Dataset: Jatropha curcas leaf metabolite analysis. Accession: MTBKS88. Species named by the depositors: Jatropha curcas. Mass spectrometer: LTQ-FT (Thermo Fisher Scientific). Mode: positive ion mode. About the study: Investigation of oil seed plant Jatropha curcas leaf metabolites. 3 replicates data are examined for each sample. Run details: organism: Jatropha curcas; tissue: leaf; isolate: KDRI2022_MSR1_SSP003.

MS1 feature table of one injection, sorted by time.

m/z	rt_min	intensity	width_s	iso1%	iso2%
489.231	36.27	6.6e3	11	-	-
859.378	36.30	9.6e3	8	-	-
819.387	36.30	4.9e3	7	-	-
438.183	36.33	2.0e4	7	33	-
801.392	36.33	1.6e4	8	39	-
819.402	36.33	1.2e4	8	-	-
639.338	36.33	1.2e4	8	-	-
854.422	36.33	1.2e4	8	48	-
854.391	36.33	1.1e4	7	42	-
859.345	36.33	9.1e3	11	51	-
801.350	36.33	5.0e3	7	-	-
801.377	36.33	4.6e3	7	-	-
715.352	36.33	4.0e3	7	-	-
376.047	36.33	2.9e3	15	-	-
405.208	36.35	7.5e3	24	-	-
311.001	36.35	7.1e3	10	-	-
208.039	36.35	6.8e3	29	-	-
477.285	36.35	4.0e3	8	-	-
818.916	36.35	3.5e3	31	-	-
307.998	36.38	1.6e4	428	-	-
891.421	36.38	1.6e4	7	46	-
886.465	36.38	1.2e4	7	-	-
541.281	36.41	8.1e3	19	-	-
382.029	36.41	7.8e3	39	-	-
266.232	36.44	4.6e3	18	-	-
821.893	36.44	4.6e3	15	-	-
359.735	36.44	3.8e3	15	-	-
611.215	36.44	3.3e3	45	-	-
308.998	36.44	3.3e3	97	-	-
377.047	36.44	3.0e3	47	-	-
309.991	36.46	1.2e4	964	-	-
635.297	36.46	4.2e3	13	-	-
818.968	36.46	3.5e3	101	-	-
664.354	36.49	9.2e3	6	-	-
669.310	36.49	7.8e3	6	-	-
562.342	36.49	7.6e3	34	-	-
611.305	36.49	4.6e3	10	-	-
743.033	36.49	4.4e3	11	-	-
551.352	36.52	3.6e3	21	-	-
359.756	36.52	3.3e3	16	-	-
269.811	36.52	3.0e3	6	-	-
304.641	36.62	1.3e4	46	-	-
304.634	36.62	9.2e3	41	-	-
377.032	36.62	8.1e3	177	-	-
405.459	36.62	7.6e3	36	-	-
810.439	36.62	7.2e3	54	85	-
570.326	36.62	6.0e3	25	93	-
811.877	36.62	5.0e3	174	-	-
818.413	36.62	4.6e3	30	-	-
405.214	36.62	3.4e3	31	-	-
611.288	36.65	2.2e4	551	16	-
298.189	36.65	4.6e3	10	-	-
203.096	36.65	3.6e3	26	-	-
742.697	36.65	3.3e3	18	-	-
469.361	36.65	3.0e3	10	-	-
271.191	36.65	3.0e3	6	-	-
415.448	36.65	3.0e3	16	-	-
540.605	36.65	2.9e3	13	-	-
812.976	36.68	3.4e3	47	-	-
272.191	36.71	5.3e3	36	-	-
646.301	36.73	1.3e4	8	-	-
608.275	36.73	4.8e3	17	-	-
405.208	36.76	8.4e3	41	-	-
870.384	36.78	2.0e4	7	-	-
870.418	36.78	1.8e4	7	-	-
835.397	36.78	1.7e4	7	35	-
875.339	36.78	1.6e4	7	30	-
817.387	36.78	1.5e4	7	53	-
446.180	36.78	1.5e4	8	-	-
655.333	36.78	8.6e3	8	-	-
835.381	36.78	6.2e3	8	-	-
539.547	36.78	5.5e3	10	-	-
540.927	36.78	5.4e3	23	-	-
249.204	36.78	3.9e3	21	-	-
446.175	36.78	3.6e3	10	-	-
1101.618	36.78	3.3e3	54	-	-
610.275	36.82	2.1e4	392	-	-
311.995	36.82	1.4e4	10	-	-
907.416	36.82	1.2e4	12	-	-
902.460	36.82	1.1e4	10	-	-
249.206	36.82	1.1e4	20	-	-
266.233	36.82	5.3e3	15	-	-
229.141	36.85	4.0e3	11	-	-
1119.643	36.85	2.9e3	26	-	-
664.311	36.87	3.8e3	11	-	-
541.282	36.90	7.6e3	26	-	-
305.142	36.90	7.4e3	22	-	-
541.262	36.90	3.3e3	18	-	-
843.456	36.93	1.1e4	84	58	-
1139.651	36.93	3.7e3	15	-	-
818.915	36.93	3.1e3	10	-	-
483.218	36.95	9.7e3	5	-	-
405.211	36.95	6.4e3	8	40	-
726.391	36.98	2.1e4	8	37	-
691.354	36.98	7.4e3	7	-	-
709.365	36.98	6.7e3	10	-	-
553.930	36.98	4.3e3	52	-	-
843.409	36.98	3.5e3	41	-	-
376.022	36.98	3.1e3	15	-	-
731.347	37.01	2.1e4	8	25	-
